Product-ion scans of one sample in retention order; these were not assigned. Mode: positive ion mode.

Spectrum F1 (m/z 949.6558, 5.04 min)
m/z 412.2885 abundance 0.31 | m/z 413.2816 abundance 0.19 |
m/z 430.2918 abundance 0.59 | m/z 432.2925 abundance 0.13 |
m/z 442.2077 abundance 0.11 | m/z 448.3036 abundance 0.31 |
m/z 449.3075 abundance 0.17 | m/z 466.3160 abundance 1.00 |
m/z 467.3192 abundance 0.54 | m/z 483.3455 abundance 0.14 |
m/z 488.2976 abundance 0.52 | m/z 489.3002 abundance 0.19 |
m/z 931.6149 abundance 0.21 | m/z 932.6279 abundance 0.14

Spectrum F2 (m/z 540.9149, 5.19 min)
m/z 152.9986 abundance 0.27 | m/z 202.9505 abundance 0.16 |
m/z 210.0674 abundance 0.24 | m/z 211.0634 abundance 0.19 |
m/z 223.0728 abundance 0.15 | m/z 352.9456 abundance 0.53 |
m/z 354.9458 abundance 0.62 | m/z 355.9439 abundance 0.21 |
m/z 379.0330 abundance 1.00 | m/z 380.0365 abundance 0.33 |
m/z 381.0302 abundance 0.47 | m/z 382.0348 abundance 0.40 |
m/z 538.9145 abundance 0.20 | m/z 540.9153 abundance 0.28

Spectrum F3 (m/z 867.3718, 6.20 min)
m/z 177.1188 abundance 0.15 | m/z 184.0693 abundance 0.13 |
m/z 204.0816 abundance 0.13 | m/z 360.4373 abundance 0.14 |
m/z 378.1956 abundance 0.14 | m/z 437.1916 abundance 0.29 |
m/z 438.1948 abundance 0.26 | m/z 453.1688 abundance 1.00 |
m/z 454.1693 abundance 0.32 | m/z 455.1674 abundance 0.28 |
m/z 525.9201 abundance 0.14 | m/z 679.8719 abundance 0.13 |
m/z 684.3314 abundance 0.13 | m/z 748.3225 abundance 0.13

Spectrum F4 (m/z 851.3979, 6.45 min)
m/z 172.1382 abundance 0.09 | m/z 184.0719 abundance 0.16 |
m/z 227.1984 abundance 0.10 | m/z 262.9803 abundance 0.08 |
m/z 264.2649 abundance 0.12 | m/z 309.1754 abundance 0.08 |
m/z 436.3499 abundance 0.09 | m/z 437.1925 abundance 1.00 |
m/z 438.1965 abundance 0.37 | m/z 439.1864 abundance 0.08 |
m/z 597.4778 abundance 0.09 | m/z 656.2231 abundance 0.09 |
m/z 794.7123 abundance 0.08 | m/z 841.0213 abundance 0.10

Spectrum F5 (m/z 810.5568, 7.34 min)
m/z 126.0529 abundance 0.10 | m/z 151.1523 abundance 0.12 |
m/z 169.0668 abundance 0.10 | m/z 177.1134 abundance 0.10 |
m/z 184.0721 abundance 1.00 | m/z 185.0764 abundance 0.10 |
m/z 283.2693 abundance 0.09 | m/z 291.2275 abundance 0.22 |
m/z 341.3065 abundance 0.15 | m/z 349.1005 abundance 0.11 |
m/z 504.2952 abundance 0.10 | m/z 542.2598 abundance 0.10 |
m/z 574.1119 abundance 0.10 | m/z 794.5424 abundance 0.12

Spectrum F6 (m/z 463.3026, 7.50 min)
m/z 112.1105 abundance 0.12 | m/z 123.1129 abundance 0.13 |
m/z 127.0367 abundance 0.11 | m/z 131.0879 abundance 0.15 |
m/z 133.0847 abundance 0.14 | m/z 168.0627 abundance 0.13 |
m/z 211.1066 abundance 0.12 | m/z 227.0868 abundance 0.12 |
m/z 247.2000 abundance 0.16 | m/z 264.2776 abundance 0.13 |
m/z 271.2580 abundance 0.12 | m/z 294.3167 abundance 0.29 |
m/z 312.2762 abundance 0.12 | m/z 463.3015 abundance 1.00

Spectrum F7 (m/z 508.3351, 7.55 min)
m/z 86.0927 abundance 0.13 | m/z 104.1057 abundance 0.25 |
m/z 124.9980 abundance 0.12 | m/z 181.0960 abundance 0.14 |
m/z 184.0702 abundance 0.24 | m/z 185.0767 abundance 0.24 |
m/z 287.1468 abundance 0.13 | m/z 303.2970 abundance 0.13 |
m/z 306.3441 abundance 0.12 | m/z 341.1135 abundance 0.13 |
m/z 367.3230 abundance 0.20 | m/z 389.2775 abundance 0.14 |
m/z 491.3959 abundance 0.15 | m/z 508.3327 abundance 1.00

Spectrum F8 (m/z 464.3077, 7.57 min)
m/z 135.1221 abundance 0.22 | m/z 156.0798 abundance 0.26 |
m/z 199.0918 abundance 0.23 | m/z 226.0369 abundance 0.23 |
m/z 259.1681 abundance 0.22 | m/z 294.3139 abundance 0.89 |
m/z 294.3607 abundance 0.33 | m/z 295.3195 abundance 0.29 |
m/z 312.3181 abundance 0.36 | m/z 313.3265 abundance 0.34 |
m/z 320.3071 abundance 0.22 | m/z 377.1889 abundance 0.25 |
m/z 377.2220 abundance 0.21 | m/z 464.3058 abundance 1.00

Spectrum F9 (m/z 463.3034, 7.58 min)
m/z 105.0684 abundance 0.12 | m/z 142.0269 abundance 0.13 |
m/z 156.0763 abundance 0.21 | m/z 171.9922 abundance 0.11 |
m/z 186.0908 abundance 0.11 | m/z 186.9879 abundance 0.12 |
m/z 287.0825 abundance 0.12 | m/z 294.3169 abundance 0.43 |
m/z 312.3271 abundance 0.25 | m/z 320.2229 abundance 0.11 |
m/z 363.7543 abundance 0.12 | m/z 416.3585 abundance 0.13 |
m/z 418.3117 abundance 0.15 | m/z 463.3022 abundance 1.00

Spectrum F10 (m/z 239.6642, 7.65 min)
m/z 105.0298 abundance 0.14 | m/z 109.0997 abundance 0.17 |
m/z 126.0819 abundance 0.16 | m/z 137.0687 abundance 0.13 |
m/z 143.0713 abundance 0.13 | m/z 151.0883 abundance 0.26 |
m/z 157.0847 abundance 0.14 | m/z 167.0681 abundance 0.16 |
m/z 182.0852 abundance 0.19 | m/z 203.8601 abundance 0.13 |
m/z 204.1185 abundance 0.28 | m/z 218.1338 abundance 1.00 |
m/z 223.1294 abundance 0.14 | m/z 230.0953 abundance 0.18

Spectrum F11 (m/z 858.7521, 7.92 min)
m/z 184.0714 abundance 0.53 | m/z 186.0715 abundance 0.15 |
m/z 187.0694 abundance 0.14 | m/z 317.2135 abundance 0.14 |
m/z 321.2390 abundance 0.33 | m/z 322.2643 abundance 0.14 |
m/z 323.0815 abundance 0.14 | m/z 335.2096 abundance 0.15 |
m/z 343.2162 abundance 0.13 | m/z 387.2873 abundance 0.23 |
m/z 433.2578 abundance 0.14 | m/z 560.5042 abundance 1.00 |
m/z 561.5054 abundance 0.62 | m/z 603.5541 abundance 0.14

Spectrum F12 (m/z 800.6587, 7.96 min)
m/z 144.0646 abundance 0.04 | m/z 184.0726 abundance 1.00 |
m/z 185.0736 abundance 0.10 | m/z 203.1541 abundance 0.04 |
m/z 253.2769 abundance 0.04 | m/z 264.2676 abundance 0.21 |
m/z 265.2699 abundance 0.07 | m/z 312.2908 abundance 0.05 |
m/z 590.5936 abundance 0.05 | m/z 602.5845 abundance 0.10 |
m/z 605.6094 abundance 0.04 | m/z 620.5906 abundance 0.09 |
m/z 661.6125 abundance 0.05 | m/z 782.6453 abundance 0.05

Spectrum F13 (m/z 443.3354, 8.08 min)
m/z 54.9796 abundance 0.08 | m/z 83.0453 abundance 0.09 |
m/z 108.0809 abundance 0.07 | m/z 118.0814 abundance 0.13 |
m/z 121.0681 abundance 0.08 | m/z 123.0755 abundance 0.09 |
m/z 145.1760 abundance 0.07 | m/z 164.0158 abundance 0.07 |
m/z 199.0524 abundance 0.08 | m/z 200.0577 abundance 0.08 |
m/z 311.2165 abundance 0.07 | m/z 313.2994 abundance 0.08 |
m/z 368.3600 abundance 0.07 | m/z 443.3354 abundance 1.00

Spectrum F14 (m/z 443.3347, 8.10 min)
m/z 97.0975 abundance 0.11 | m/z 105.8605 abundance 0.10 |
m/z 120.0880 abundance 0.10 | m/z 130.0862 abundance 0.12 |
m/z 135.0781 abundance 0.12 | m/z 143.0807 abundance 0.11 |
m/z 148.9098 abundance 0.11 | m/z 174.0972 abundance 0.11 |
m/z 201.1641 abundance 0.11 | m/z 205.1989 abundance 0.13 |
m/z 259.0475 abundance 0.11 | m/z 265.2902 abundance 0.10 |
m/z 291.2367 abundance 0.13 | m/z 443.3357 abundance 1.00

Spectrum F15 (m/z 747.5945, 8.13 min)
m/z 127.0345 abundance 0.08 | m/z 136.1174 abundance 0.05 |
m/z 163.1437 abundance 0.05 | m/z 184.0725 abundance 1.00 |
m/z 185.0756 abundance 0.14 | m/z 204.0839 abundance 0.05 |
m/z 264.2714 abundance 0.09 | m/z 267.2744 abundance 0.04 |
m/z 406.3041 abundance 0.05 | m/z 419.2783 abundance 0.05 |
m/z 603.5352 abundance 0.08 | m/z 604.5378 abundance 0.09 |
m/z 605.5446 abundance 0.18 | m/z 606.5497 abundance 0.13

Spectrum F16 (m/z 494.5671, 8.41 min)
m/z 79.0512 abundance 0.17 | m/z 84.0866 abundance 0.15 |
m/z 101.0667 abundance 0.15 | m/z 133.0835 abundance 0.21 |
m/z 140.0661 abundance 0.22 | m/z 157.1146 abundance 0.15 |
m/z 173.0158 abundance 0.15 | m/z 181.0959 abundance 0.15 |
m/z 184.0719 abundance 0.18 | m/z 322.3487 abundance 0.26 |
m/z 340.3575 abundance 0.19 | m/z 419.3983 abundance 0.16 |
m/z 476.3647 abundance 0.15 | m/z 494.5650 abundance 1.00

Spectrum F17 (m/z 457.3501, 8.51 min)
m/z 89.0540 abundance 0.08 | m/z 98.0944 abundance 0.16 |
m/z 116.1036 abundance 0.08 | m/z 118.0865 abundance 0.08 |
m/z 167.1080 abundance 0.08 | m/z 174.1479 abundance 0.10 |
m/z 179.0710 abundance 0.08 | m/z 184.0718 abundance 0.08 |
m/z 325.3108 abundance 0.13 | m/z 361.9669 abundance 0.08 |
m/z 380.3436 abundance 0.08 | m/z 454.4933 abundance 0.10 |
m/z 455.5006 abundance 0.16 | m/z 457.3509 abundance 1.00

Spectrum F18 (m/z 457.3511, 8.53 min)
m/z 85.1013 abundance 0.14 | m/z 121.0616 abundance 0.16 |
m/z 125.0972 abundance 0.15 | m/z 129.0906 abundance 0.16 |
m/z 130.1566 abundance 0.13 | m/z 156.1369 abundance 0.17 |
m/z 174.1460 abundance 0.16 | m/z 325.3129 abundance 0.25 |
m/z 326.3110 abundance 0.16 | m/z 383.4010 abundance 0.13 |
m/z 438.3288 abundance 0.13 | m/z 454.4978 abundance 0.16 |
m/z 455.5006 abundance 0.20 | m/z 457.3504 abundance 1.00

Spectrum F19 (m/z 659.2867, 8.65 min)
m/z 265.2852 abundance 0.10 | m/z 267.1258 abundance 0.11 |
m/z 268.1201 abundance 0.13 | m/z 280.2586 abundance 0.13 |
m/z 281.2819 abundance 0.18 | m/z 291.1959 abundance 0.10 |
m/z 335.2168 abundance 0.12 | m/z 347.2530 abundance 0.10 |
m/z 471.2375 abundance 0.12 | m/z 482.6654 abundance 0.10 |
m/z 502.4972 abundance 0.21 | m/z 503.5081 abundance 0.11 |
m/z 520.5050 abundance 0.11 | m/z 659.2852 abundance 1.00

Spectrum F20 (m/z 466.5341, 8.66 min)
m/z 52.9049 abundance 0.12 | m/z 85.0994 abundance 0.13 |
m/z 107.0871 abundance 0.15 | m/z 133.0990 abundance 0.13 |
m/z 136.1174 abundance 0.11 | m/z 140.0697 abundance 0.12 |
m/z 183.1183 abundance 0.12 | m/z 226.2488 abundance 0.14 |
m/z 231.1820 abundance 0.14 | m/z 237.1572 abundance 0.11 |
m/z 246.0262 abundance 0.12 | m/z 291.2705 abundance 0.13 |
m/z 451.3753 abundance 0.11 | m/z 466.5320 abundance 1.00

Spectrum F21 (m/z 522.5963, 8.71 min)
m/z 49.9344 abundance 0.09 | m/z 104.0177 abundance 0.09 |
m/z 118.0837 abundance 0.11 | m/z 140.0841 abundance 0.09 |
m/z 142.0603 abundance 0.09 | m/z 184.0748 abundance 0.15 |
m/z 211.0983 abundance 0.13 | m/z 264.2662 abundance 0.18 |
m/z 270.3163 abundance 0.09 | m/z 290.2914 abundance 0.09 |
m/z 323.1861 abundance 0.09 | m/z 383.3520 abundance 0.14 |
m/z 417.3573 abundance 0.10 | m/z 522.5975 abundance 1.00

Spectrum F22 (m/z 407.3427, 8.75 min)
m/z 124.9976 abundance 0.16 | m/z 135.0804 abundance 0.09 |
m/z 182.0858 abundance 0.23 | m/z 184.0732 abundance 0.37 |
m/z 185.0738 abundance 0.17 | m/z 219.1652 abundance 0.09 |
m/z 227.1768 abundance 0.09 | m/z 264.2652 abundance 0.18 |
m/z 276.1086 abundance 0.09 | m/z 278.2664 abundance 0.09 |
m/z 314.3135 abundance 0.09 | m/z 347.2606 abundance 0.09 |
m/z 376.3343 abundance 0.09 | m/z 407.3414 abundance 1.00

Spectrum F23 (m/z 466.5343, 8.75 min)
m/z 98.9831 abundance 0.08 | m/z 106.0836 abundance 0.08 |
m/z 118.1484 abundance 0.08 | m/z 183.0430 abundance 0.13 |
m/z 184.0745 abundance 0.08 | m/z 214.2521 abundance 0.09 |
m/z 215.0588 abundance 0.08 | m/z 238.1675 abundance 0.08 |
m/z 300.3509 abundance 0.08 | m/z 369.3449 abundance 0.08 |
m/z 394.2541 abundance 0.08 | m/z 404.3431 abundance 0.08 |
m/z 418.2100 abundance 0.08 | m/z 466.5342 abundance 1.00

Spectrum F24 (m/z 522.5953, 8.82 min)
m/z 85.0958 abundance 0.08 | m/z 109.0981 abundance 0.09 |
m/z 114.0553 abundance 0.08 | m/z 125.0683 abundance 0.08 |
m/z 175.0769 abundance 0.09 | m/z 197.1220 abundance 0.08 |
m/z 254.2727 abundance 0.08 | m/z 256.0795 abundance 0.08 |
m/z 263.2383 abundance 0.09 | m/z 264.2746 abundance 0.08 |
m/z 368.3905 abundance 0.08 | m/z 465.4540 abundance 0.09 |
m/z 477.2701 abundance 0.08 | m/z 522.5965 abundance 1.00

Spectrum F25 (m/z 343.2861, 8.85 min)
m/z 82.0591 abundance 0.12 | m/z 86.0946 abundance 0.14 |
m/z 91.0518 abundance 0.12 | m/z 96.0796 abundance 0.12 |
m/z 125.0004 abundance 0.12 | m/z 163.1107 abundance 0.13 |
m/z 177.1691 abundance 0.11 | m/z 179.1748 abundance 0.11 |
m/z 184.0721 abundance 1.00 | m/z 185.0729 abundance 0.11 |
m/z 240.2350 abundance 0.12 | m/z 245.1779 abundance 0.11 |
m/z 264.2678 abundance 0.67 | m/z 265.2720 abundance 0.16

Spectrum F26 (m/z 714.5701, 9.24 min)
m/z 105.0666 abundance 0.10 | m/z 109.0692 abundance 0.12 |
m/z 121.1099 abundance 0.11 | m/z 121.1339 abundance 0.12 |
m/z 173.1337 abundance 0.11 | m/z 184.0722 abundance 1.00 |
m/z 263.2344 abundance 0.16 | m/z 265.2535 abundance 0.11 |
m/z 316.2908 abundance 0.19 | m/z 339.2975 abundance 0.14 |
m/z 375.2907 abundance 0.10 | m/z 575.5026 abundance 0.54 |
m/z 576.5117 abundance 0.31 | m/z 577.5211 abundance 0.74

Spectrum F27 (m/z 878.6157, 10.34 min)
m/z 184.0730 abundance 1.00 | m/z 264.2686 abundance 0.39 |
m/z 265.2719 abundance 0.16 | m/z 305.9852 abundance 0.19 |
m/z 307.0541 abundance 0.16 | m/z 494.5823 abundance 0.16 |
m/z 518.4878 abundance 0.75 | m/z 519.5044 abundance 0.38 |
m/z 520.5087 abundance 0.17 | m/z 536.5052 abundance 0.94 |
m/z 537.5021 abundance 0.47 | m/z 538.5089 abundance 0.20 |
m/z 698.5618 abundance 0.39 | m/z 860.6106 abundance 0.24

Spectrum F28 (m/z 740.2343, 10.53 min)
m/z 97.0995 abundance 0.18 | m/z 184.0721 abundance 0.80 |
m/z 185.0764 abundance 0.18 | m/z 186.0812 abundance 0.34 |
m/z 601.5229 abundance 0.21 | m/z 602.5437 abundance 0.23 |
m/z 603.5369 abundance 0.50 | m/z 699.2107 abundance 1.00 |
m/z 700.2150 abundance 0.42 | m/z 701.2053 abundance 0.64 |
m/z 736.5693 abundance 0.42 | m/z 737.5869 abundance 0.17 |
m/z 737.6548 abundance 0.19 | m/z 738.6479 abundance 0.18

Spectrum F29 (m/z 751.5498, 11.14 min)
m/z 86.0947 abundance 0.12 | m/z 184.0717 abundance 1.00 |
m/z 185.0777 abundance 0.14 | m/z 227.2490 abundance 0.13 |
m/z 495.2661 abundance 0.33 | m/z 551.3284 abundance 0.25 |
m/z 552.3314 abundance 0.16 | m/z 606.5526 abundance 0.16 |
m/z 607.3912 abundance 0.28 | m/z 608.4066 abundance 0.11 |
m/z 609.3922 abundance 0.13 | m/z 613.5429 abundance 0.15 |
m/z 663.4470 abundance 0.39 | m/z 664.4526 abundance 0.12

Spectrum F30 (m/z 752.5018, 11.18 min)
m/z 98.9850 abundance 0.17 | m/z 184.0727 abundance 0.70 |
m/z 185.0746 abundance 0.27 | m/z 494.5636 abundance 0.26 |
m/z 495.2702 abundance 0.35 | m/z 529.6636 abundance 0.17 |
m/z 552.3271 abundance 0.24 | m/z 607.3903 abundance 1.00 |
m/z 655.5605 abundance 0.25 | m/z 663.4565 abundance 0.73 |
m/z 664.4529 abundance 0.27 | m/z 685.4203 abundance 0.18 |
m/z 697.4731 abundance 0.18 | m/z 749.5195 abundance 0.32

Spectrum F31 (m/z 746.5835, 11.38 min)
m/z 79.0530 abundance 0.08 | m/z 184.0718 abundance 1.00 |
m/z 185.0733 abundance 0.17 | m/z 248.2424 abundance 0.07 |
m/z 265.2486 abundance 0.11 | m/z 314.2119 abundance 0.07 |
m/z 327.2802 abundance 0.07 | m/z 453.4227 abundance 0.07 |
m/z 603.5420 abundance 0.10 | m/z 604.5420 abundance 0.07 |
m/z 605.5467 abundance 0.27 | m/z 606.5573 abundance 0.17 |
m/z 742.5590 abundance 0.07 | m/z 743.5620 abundance 0.08

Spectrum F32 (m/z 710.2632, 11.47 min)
m/z 495.2655 abundance 0.10 | m/z 551.3276 abundance 0.07 |
m/z 552.3394 abundance 0.06 | m/z 607.3892 abundance 0.07 |
m/z 608.3929 abundance 0.14 | m/z 663.4540 abundance 0.12 |
m/z 664.4592 abundance 0.09 | m/z 667.2375 abundance 1.00 |
m/z 668.2405 abundance 0.34 | m/z 669.2347 abundance 0.54 |
m/z 670.2413 abundance 0.14 | m/z 671.2115 abundance 0.07 |
m/z 708.2653 abundance 0.06 | m/z 710.2540 abundance 0.06

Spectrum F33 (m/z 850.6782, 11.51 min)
m/z 133.0781 abundance 0.14 | m/z 171.1385 abundance 0.13 |
m/z 184.0741 abundance 0.28 | m/z 205.1965 abundance 0.16 |
m/z 272.2516 abundance 0.14 | m/z 355.3011 abundance 0.13 |
m/z 373.0875 abundance 0.15 | m/z 514.2568 abundance 0.13 |
m/z 575.3661 abundance 0.17 | m/z 575.5078 abundance 0.25 |
m/z 671.6282 abundance 0.15 | m/z 674.6479 abundance 0.14 |
m/z 794.6093 abundance 0.19 | m/z 850.6737 abundance 1.00

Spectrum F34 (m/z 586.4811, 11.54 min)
m/z 114.0555 abundance 0.15 | m/z 124.0945 abundance 0.12 |
m/z 127.1087 abundance 0.17 | m/z 163.1440 abundance 0.12 |
m/z 293.2559 abundance 0.15 | m/z 307.3108 abundance 0.18 |
m/z 308.2938 abundance 0.28 | m/z 311.2917 abundance 0.12 |
m/z 334.1967 abundance 0.12 | m/z 441.8950 abundance 0.13 |
m/z 453.0757 abundance 0.13 | m/z 583.5750 abundance 0.12 |
m/z 584.6014 abundance 0.18 | m/z 586.4837 abundance 1.00

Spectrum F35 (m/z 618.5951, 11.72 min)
m/z 118.0943 abundance 0.14 | m/z 124.0930 abundance 0.14 |
m/z 150.0958 abundance 0.15 | m/z 173.1699 abundance 0.21 |
m/z 205.1122 abundance 0.16 | m/z 213.1158 abundance 0.14 |
m/z 216.1679 abundance 0.17 | m/z 264.2720 abundance 0.19 |
m/z 291.2409 abundance 0.25 | m/z 335.3565 abundance 0.15 |
m/z 361.3092 abundance 0.14 | m/z 616.5238 abundance 0.15 |
m/z 616.5754 abundance 0.21 | m/z 618.6032 abundance 1.00

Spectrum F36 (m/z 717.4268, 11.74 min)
m/z 125.1307 abundance 0.11 | m/z 133.0850 abundance 0.14 |
m/z 135.1130 abundance 0.11 | m/z 137.1377 abundance 0.11 |
m/z 184.0731 abundance 1.00 | m/z 203.1032 abundance 0.12 |
m/z 262.1176 abundance 0.11 | m/z 283.2897 abundance 0.11 |
m/z 457.4442 abundance 0.12 | m/z 497.2833 abundance 0.76 |
m/z 498.2837 abundance 0.35 | m/z 575.5193 abundance 0.12 |
m/z 577.5117 abundance 0.17 | m/z 717.4244 abundance 0.29

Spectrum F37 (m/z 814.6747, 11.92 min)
m/z 125.0029 abundance 0.09 | m/z 184.0715 abundance 1.00 |
m/z 185.0750 abundance 0.13 | m/z 264.2680 abundance 0.32 |
m/z 265.2763 abundance 0.12 | m/z 352.3604 abundance 0.11 |
m/z 370.3632 abundance 0.09 | m/z 616.5957 abundance 0.20 |
m/z 617.6061 abundance 0.12 | m/z 617.6735 abundance 0.10 |
m/z 618.6209 abundance 0.10 | m/z 634.6087 abundance 0.17 |
m/z 656.6273 abundance 0.09 | m/z 797.6638 abundance 0.08

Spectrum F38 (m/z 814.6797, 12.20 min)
m/z 123.9441 abundance 0.11 | m/z 184.0726 abundance 1.00 |
m/z 252.2688 abundance 0.15 | m/z 264.2681 abundance 0.47 |
m/z 265.2724 abundance 0.12 | m/z 370.3630 abundance 0.14 |
m/z 604.6030 abundance 0.14 | m/z 616.6036 abundance 0.43 |
m/z 618.6033 abundance 0.21 | m/z 634.6145 abundance 0.28 |
m/z 635.6197 abundance 0.22 | m/z 796.6629 abundance 0.21 |
m/z 797.6696 abundance 0.10 | m/z 798.6755 abundance 0.12

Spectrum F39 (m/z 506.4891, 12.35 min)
m/z 114.1253 abundance 0.44 | m/z 125.0796 abundance 0.44 |
m/z 217.2124 abundance 0.49 | m/z 240.2673 abundance 0.68 |
m/z 251.2669 abundance 0.46 | m/z 252.2699 abundance 0.51 |
m/z 254.2439 abundance 0.44 | m/z 254.2832 abundance 0.95 |
m/z 282.3138 abundance 0.77 | m/z 417.2996 abundance 0.52 |
m/z 447.2977 abundance 0.85 | m/z 448.3033 abundance 0.66 |
m/z 492.5491 abundance 1.00 | m/z 504.5137 abundance 0.70

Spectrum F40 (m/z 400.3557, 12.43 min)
m/z 77.0404 abundance 0.09 | m/z 86.0946 abundance 0.09 |
m/z 93.0718 abundance 0.10 | m/z 107.0471 abundance 0.11 |
m/z 109.0733 abundance 0.10 | m/z 123.0934 abundance 0.10 |
m/z 136.1131 abundance 0.11 | m/z 165.1663 abundance 0.10 |
m/z 171.1203 abundance 0.09 | m/z 172.1349 abundance 0.16 |
m/z 195.9992 abundance 0.12 | m/z 249.2614 abundance 0.10 |
m/z 283.2597 abundance 0.09 | m/z 400.3547 abundance 1.00

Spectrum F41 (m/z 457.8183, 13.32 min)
m/z 170.9643 abundance 0.18 | m/z 184.0717 abundance 1.00 |
m/z 198.0891 abundance 0.15 | m/z 232.1446 abundance 0.17 |
m/z 247.2411 abundance 0.15 | m/z 249.1608 abundance 0.16 |
m/z 253.1300 abundance 0.16 | m/z 294.1436 abundance 0.16 |
m/z 304.0869 abundance 0.15 | m/z 317.1822 abundance 0.16 |
m/z 351.1689 abundance 0.16 | m/z 404.8115 abundance 0.14 |
m/z 428.2953 abundance 0.19 | m/z 429.2914 abundance 0.15

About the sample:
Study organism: Pseudomonas aeruginosa group
Acquired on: maXis
Sample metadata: setting: pH 7; health: cystic fibrosis; material: sputum culture in artificial CF medium
Title: WinCF pH Experiments
MassIVE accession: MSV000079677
